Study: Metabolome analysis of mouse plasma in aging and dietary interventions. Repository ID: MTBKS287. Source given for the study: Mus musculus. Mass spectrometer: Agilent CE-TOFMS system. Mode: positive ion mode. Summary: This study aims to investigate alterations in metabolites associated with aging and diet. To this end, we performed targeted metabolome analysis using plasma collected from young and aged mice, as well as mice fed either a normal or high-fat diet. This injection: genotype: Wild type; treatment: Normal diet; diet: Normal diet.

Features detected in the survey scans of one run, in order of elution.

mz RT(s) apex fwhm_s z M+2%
66.794 208 3.7e3 7 - -
66.672 209 4.0e3 8 - -
129.029 210 8.3e3 79 - -
93.088 210 4.7e3 20 - -
66.747 210 4.0e3 6 - -
93.054 211 5.5e3 15 - -
64.016 211 3.0e3 4 - -
457.347 212 2.6e3 11 1 -
165.059 212 6.5e3 7 - -
164.985 212 3.0e3 26 - -
165.014 212 2.7e3 26 - -
129.033 213 7.0e3 7 - -
83.150 215 2.7e3 15 - -
67.026 216 3.3e3 5 - -
67.678 216 2.2e3 7 - -
66.024 217 8.6e3 9 - -
68.076 217 2.9e3 9 - -
67.181 218 3.1e3 8 - -
67.243 218 2.7e3 4 - -
153.036 219 6.6e3 7 - -
162.996 219 3.6e3 8 - -
165.063 220 6.3e3 8 - -
162.991 220 4.2e3 23 - -
84.963 220 2.5e3 19 - -
51.105 220 2.4e3 61 - -
165.058 220 6.4e3 5 - -
66.597 221 4.5e3 5 - -
66.804 222 3.7e3 5 - -
66.277 222 7.0e3 3 - -
116.986 224 4.4e3 13 - -
64.017 224 3.0e3 31 - -
97.172 224 5.2e3 49 - -
165.014 224 2.7e3 159 - -
64.942 225 2.2e3 8 - -
93.052 226 5.3e3 87 - -
297.239 226 2.7e3 59 1 -
66.019 226 8.4e3 3 - -
68.017 226 4.4e3 15 - -
457.354 226 2.6e3 4 - -
93.091 227 4.5e3 6 - -
